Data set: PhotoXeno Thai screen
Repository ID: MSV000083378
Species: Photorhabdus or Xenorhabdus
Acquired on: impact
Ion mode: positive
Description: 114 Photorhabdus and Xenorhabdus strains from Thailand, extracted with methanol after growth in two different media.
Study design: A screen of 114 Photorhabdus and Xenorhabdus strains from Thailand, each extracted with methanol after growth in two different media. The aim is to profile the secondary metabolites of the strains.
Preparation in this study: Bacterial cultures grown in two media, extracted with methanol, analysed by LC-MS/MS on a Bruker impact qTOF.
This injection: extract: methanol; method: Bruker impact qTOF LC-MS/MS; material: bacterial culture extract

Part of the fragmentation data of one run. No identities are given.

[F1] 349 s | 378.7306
{159.0917, 7} {188.0714, 6} {205.0975, 4} {220.1428, 7} {229.1482, 20} {256.1656, 3} {285.6900, 37} {286.1927, 8} {300.2048, 3} {378.7299, 100}

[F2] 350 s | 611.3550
{131.0688, 8} {133.0855, 100} {155.0701, 9} {177.1131, 35} {195.1229, 13} {221.1382, 7} {243.1230, 7} {283.1731, 7} {331.1757, 9} {399.2605, 7}

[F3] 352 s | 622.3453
{102.0538, 25} {133.0851, 100} {177.1120, 24} {312.1577, 20} {349.1836, 21} {393.2115, 21} {421.2578, 23} {437.2346, 28} {525.2900, 21} {622.3449, 49}

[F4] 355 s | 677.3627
{95.0475, 3} {133.0852, 33} {155.0696, 3} {177.1120, 12} {199.0961, 2} {283.1752, 3} {666.3729, 3} {674.3554, 9} {674.8591, 4} {677.3637, 100}

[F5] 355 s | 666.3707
{133.0853, 100} {177.1123, 31} {261.1309, 15} {305.1576, 17} {349.1834, 21} {393.2082, 17} {437.2365, 20} {481.2628, 18} {525.2852, 11} {666.3702, 42}

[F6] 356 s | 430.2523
{188.0705, 3} {205.0960, 3} {233.1368, 4} {250.1437, 3} {251.1460, 4} {337.2126, 18} {337.7137, 6} {426.1952, 9} {427.1981, 3} {430.2524, 100}

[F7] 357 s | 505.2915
{133.0850, 41} {144.0755, 15} {166.0896, 14} {177.1122, 19} {501.2619, 20} {501.5938, 19} {501.9275, 10} {502.2671, 12} {503.2659, 100} {503.6010, 89}

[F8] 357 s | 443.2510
{188.0706, 9} {305.2131, 21} {326.2434, 18} {329.2163, 9} {398.2533, 100} {398.7551, 42} {399.2547, 13} {422.2555, 78} {422.7561, 46} {423.2574, 14}

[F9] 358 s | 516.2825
{102.0664, 28} {124.0796, 26} {133.0854, 100} {146.0943, 11} {155.0988, 28} {177.1123, 50} {199.1251, 19} {221.1385, 20} {243.1516, 9} {516.2789, 12}

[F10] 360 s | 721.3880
{133.0853, 20} {177.1119, 8} {221.1393, 1} {393.2083, 1} {710.3984, 3} {710.9009, 3} {718.3806, 5} {718.8866, 4} {719.4070, 2} {721.3894, 100}

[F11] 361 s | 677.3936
{133.0856, 100} {155.0700, 8} {175.0962, 7} {177.1125, 42} {195.1233, 7} {221.1389, 7} {239.1480, 8} {287.1495, 8} {327.2006, 9} {371.2257, 8}

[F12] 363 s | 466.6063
{133.0854, 100} {177.1126, 31} {195.1215, 8} {239.1496, 10} {283.1762, 12} {371.2262, 10} {392.2350, 17} {398.2541, 17} {422.2545, 31} {422.7575, 14}

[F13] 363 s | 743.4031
{131.0695, 2} {133.0854, 19} {177.1121, 7} {221.1382, 2} {732.4127, 3} {732.9112, 2} {740.3938, 4} {740.9075, 3} {741.4240, 3} {743.4033, 100}

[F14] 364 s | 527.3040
{133.0853, 100} {166.0904, 11} {177.1121, 25} {221.1387, 9} {393.2093, 9} {437.2366, 11} {481.2627, 9} {511.1732, 11} {525.2867, 17} {525.6218, 11}

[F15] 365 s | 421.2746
{149.0230, 3} {159.0919, 3} {188.0704, 3} {232.1342, 2} {238.1546, 2} {250.1437, 4} {272.1948, 3} {328.2350, 18} {328.7359, 6} {421.2746, 100}

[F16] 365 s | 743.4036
{95.0480, 5} {131.0699, 5} {133.0855, 74} {134.0893, 5} {155.0697, 5} {175.0964, 5} {177.1122, 26} {221.1382, 7} {740.9193, 5} {743.4032, 100}

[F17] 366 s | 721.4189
{131.0697, 9} {133.0853, 100} {134.0889, 7} {177.1118, 41} {221.1378, 11} {239.1484, 7} {283.1752, 12} {327.2013, 8} {331.1757, 6} {371.2277, 7}

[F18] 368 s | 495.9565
{113.0589, 7} {133.0854, 100} {155.0983, 7} {177.1123, 42} {195.1232, 8} {221.1382, 10} {239.1486, 7} {283.1745, 10} {371.2277, 8} {495.9584, 13}

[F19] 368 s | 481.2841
{124.0784, 8} {133.0854, 100} {134.0882, 13} {177.1125, 43} {202.1791, 60} {239.1502, 9} {327.2028, 12} {478.7753, 8} {479.2628, 10} {479.7695, 10}

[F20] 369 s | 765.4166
{113.0582, 7} {131.0692, 7} {133.0851, 100} {134.0891, 8} {175.0962, 7} {177.1119, 40} {221.1373, 9} {239.1500, 6} {331.1743, 6} {765.4152, 91}

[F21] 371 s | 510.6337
{133.0855, 100} {155.0991, 8} {177.1118, 46} {195.1227, 8} {221.1385, 10} {239.1486, 9} {283.1752, 8} {327.2021, 9} {371.2261, 8} {415.2532, 10}

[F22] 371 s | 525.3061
{113.0588, 6} {131.0700, 6} {133.0854, 100} {177.1119, 38} {221.1386, 10} {239.1494, 8} {283.1750, 7} {327.2018, 6} {371.2267, 6} {525.3081, 12}

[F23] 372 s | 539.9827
{113.0588, 6} {133.0854, 100} {134.0893, 5} {177.1124, 37} {221.1384, 7} {239.1490, 7} {283.1757, 6} {327.2013, 7} {371.2269, 6} {415.2542, 5}

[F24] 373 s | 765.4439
{131.0677, 11} {133.0853, 100} {134.0890, 13} {177.1123, 44} {239.1528, 9} {265.1633, 11} {283.1745, 10} {287.1483, 9} {331.1729, 12} {343.1642, 22}

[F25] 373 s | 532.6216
{133.0852, 100} {144.0764, 9} {177.1119, 41} {393.2104, 12} {481.2629, 13} {515.2040, 15} {525.2896, 17} {530.6108, 9} {530.9497, 10} {532.6255, 31}

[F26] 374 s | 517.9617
{131.0486, 20} {133.0854, 100} {177.1117, 31} {305.1553, 21} {307.0586, 23} {330.1012, 16} {379.2444, 44} {379.7443, 20} {515.2699, 22} {515.9455, 16}

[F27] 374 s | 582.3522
{131.0695, 8} {133.0853, 100} {134.0883, 8} {175.0975, 8} {177.1121, 34} {221.1378, 7} {303.1000, 12} {307.0576, 7} {437.2351, 6} {481.2627, 8}

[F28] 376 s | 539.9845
{131.0697, 7} {133.0855, 100} {177.1121, 35} {195.1230, 7} {221.1386, 10} {239.1487, 9} {283.1743, 7} {327.2015, 8} {371.2258, 7} {539.9849, 13}

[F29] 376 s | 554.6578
{131.0693, 7} {133.0851, 100} {134.0888, 6} {177.1121, 39} {195.1224, 6} {221.1376, 10} {283.1747, 8} {327.2009, 7} {371.2273, 6} {554.6592, 13}

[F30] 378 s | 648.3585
{102.0666, 26} {124.0798, 25} {133.0854, 100} {146.0928, 11} {155.0984, 32} {177.1125, 49} {199.1251, 17} {221.1389, 24} {243.1514, 14} {648.3606, 37}

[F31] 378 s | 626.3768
{133.0852, 100} {177.1111, 44} {199.1248, 13} {221.1373, 15} {265.1625, 12} {525.2900, 11} {576.6406, 12} {576.9742, 22} {605.9921, 11} {606.3251, 14}

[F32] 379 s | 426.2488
{232.1325, 20} {250.1429, 33} {311.2137, 16} {333.2080, 23} {398.2535, 29} {398.7550, 26} {404.2533, 49} {404.7551, 29} {422.7576, 20} {426.2485, 100}

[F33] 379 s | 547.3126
{113.0591, 13} {133.0849, 100} {177.1123, 47} {232.1289, 13} {422.2566, 11} {426.2453, 25} {481.2639, 11} {544.3010, 11} {544.3713, 35} {545.2939, 10}

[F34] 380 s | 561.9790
{131.0695, 14} {133.0854, 100} {134.0893, 13} {177.1118, 55} {221.1373, 13} {425.1930, 37} {449.2190, 13} {558.2939, 12} {560.2997, 12} {561.9719, 36}

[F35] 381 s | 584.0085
{131.0692, 7} {133.0854, 100} {134.0889, 8} {177.1121, 46} {221.1387, 12} {283.1746, 7} {303.0989, 10} {327.2017, 6} {371.2284, 7} {584.0052, 13}

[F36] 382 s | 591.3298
{131.0686, 11} {133.0856, 100} {166.0908, 12} {177.1124, 43} {221.1371, 10} {393.2115, 10} {481.2573, 10} {569.3138, 11} {589.3143, 15} {589.6568, 16}

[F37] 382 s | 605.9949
{133.0851, 45} {166.0903, 5} {177.1124, 20} {437.2350, 5} {481.2596, 6} {525.2865, 5} {598.6678, 6} {603.9881, 17} {604.3271, 12} {605.9946, 100}

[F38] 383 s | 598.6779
{113.0581, 5} {131.0697, 5} {133.0854, 100} {177.1121, 44} {221.1382, 13} {239.1484, 5} {265.1640, 5} {283.1753, 6} {327.2014, 7} {598.6814, 9}

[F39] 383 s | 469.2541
{133.0853, 10} {177.1120, 7} {215.1064, 7} {250.1438, 8} {371.1602, 17} {390.1549, 7} {448.2077, 27} {449.1923, 100} {450.1950, 29} {466.2187, 15}

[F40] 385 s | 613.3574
{131.0697, 6} {133.0853, 100} {175.0956, 6} {177.1122, 39} {221.1383, 12} {303.1915, 7} {327.2024, 7} {413.2753, 13} {413.7770, 6} {613.3557, 10}

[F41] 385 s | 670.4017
{131.0669, 15} {133.0638, 12} {133.0851, 100} {144.0777, 13} {177.1121, 61} {303.1911, 30} {367.1368, 15} {425.1924, 13} {569.3121, 14} {668.3522, 16}

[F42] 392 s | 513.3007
{102.0667, 27} {124.0802, 34} {133.0855, 100} {144.0761, 53} {146.0930, 27} {166.0903, 40} {177.1122, 74} {188.1033, 41} {210.1158, 32} {221.1382, 28}

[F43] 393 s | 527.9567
{124.0802, 26} {133.0852, 100} {144.0760, 44} {155.0983, 28} {166.0897, 42} {177.1124, 61} {188.1028, 31} {210.1163, 25} {221.1386, 28} {527.9572, 57}

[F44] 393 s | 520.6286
{102.0662, 35} {124.0800, 39} {133.0852, 100} {146.0932, 22} {155.0983, 46} {177.1121, 72} {199.1249, 30} {221.1381, 32} {243.1510, 16} {265.1643, 13}

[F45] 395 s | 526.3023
{102.0661, 24} {124.0800, 31} {133.0848, 100} {144.0763, 32} {155.0990, 29} {166.0908, 38} {177.1123, 62} {188.1033, 39} {210.1151, 20} {221.1385, 23}

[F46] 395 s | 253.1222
{97.9895, 85} {103.0528, 61} {105.0682, 100} {106.0726, 38} {118.0638, 42} {120.0798, 33} {159.0429, 58} {176.0701, 59} {182.0244, 35} {184.9902, 39}

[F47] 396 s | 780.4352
{124.0788, 13} {133.0858, 100} {155.0990, 18} {177.1125, 35} {199.1250, 26} {221.1386, 26} {449.1932, 27} {467.2025, 15} {489.1839, 25} {780.4409, 15}

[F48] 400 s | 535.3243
{102.0663, 29} {124.0800, 20} {133.0855, 100} {146.0938, 22} {155.0991, 55} {177.1125, 48} {199.1250, 27} {221.1390, 34} {250.1455, 18} {473.1521, 20}

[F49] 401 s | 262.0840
{105.0688, 26} {128.0613, 100} {129.0688, 75} {131.0478, 26} {155.0605, 31} {157.0641, 66} {173.0593, 41} {183.0924, 66} {191.0855, 27} {192.0937, 30}

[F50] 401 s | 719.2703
{131.0698, 8} {133.0851, 100} {134.0886, 13} {175.0972, 8} {177.1127, 37} {360.1906, 8} {419.2780, 9} {441.2963, 34} {572.8126, 13} {573.3183, 12}

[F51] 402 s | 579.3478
{102.0665, 27} {124.0798, 38} {133.0854, 100} {146.0932, 23} {155.0987, 43} {177.1122, 65} {199.1256, 27} {221.1384, 40} {243.1518, 22} {265.1646, 17}

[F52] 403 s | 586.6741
{102.0666, 22} {124.0800, 26} {133.0852, 100} {144.0764, 38} {155.0991, 24} {166.0901, 47} {177.1119, 67} {188.1026, 34} {210.1158, 26} {221.1385, 28}

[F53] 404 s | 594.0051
{102.0663, 30} {124.0799, 30} {133.0853, 100} {146.0931, 18} {155.0985, 36} {177.1121, 66} {199.1254, 24} {221.1383, 30} {243.1516, 14} {265.1644, 13}

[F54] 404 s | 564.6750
{102.0659, 46} {124.0800, 34} {133.0850, 100} {146.0929, 28} {155.0985, 39} {177.1120, 56} {199.1244, 25} {221.1383, 40} {243.1509, 18} {282.1100, 45}

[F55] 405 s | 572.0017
{102.0671, 29} {124.0805, 44} {133.0858, 100} {144.0767, 25} {155.0995, 27} {168.1075, 35} {177.1122, 71} {188.1021, 30} {199.1247, 27} {243.1514, 29}

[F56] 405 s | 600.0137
{102.0662, 21} {124.0796, 28} {133.0852, 100} {144.0764, 38} {155.0988, 26} {166.0899, 41} {177.1124, 61} {188.1029, 36} {210.1158, 28} {221.1376, 32}

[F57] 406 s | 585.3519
{102.0663, 30} {124.0794, 28} {133.0849, 100} {155.0983, 26} {177.1116, 55} {221.1389, 29} {303.1000, 71} {326.1570, 39} {413.2766, 41} {413.7767, 26}

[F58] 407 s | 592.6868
{102.0664, 31} {124.0800, 39} {133.0854, 100} {146.0933, 18} {155.0990, 41} {177.1119, 72} {199.1253, 31} {221.1383, 45} {243.1510, 21} {326.1568, 20}

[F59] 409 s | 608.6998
{102.0666, 26} {124.0798, 28} {133.0853, 100} {146.0940, 24} {155.0982, 31} {177.1125, 59} {199.1254, 30} {221.1388, 47} {265.1644, 19} {304.1764, 20}

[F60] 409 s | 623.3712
{102.0663, 33} {124.0799, 45} {133.0855, 100} {146.0931, 26} {155.0988, 41} {177.1124, 76} {199.1256, 29} {221.1386, 43} {243.1520, 28} {265.1648, 18}
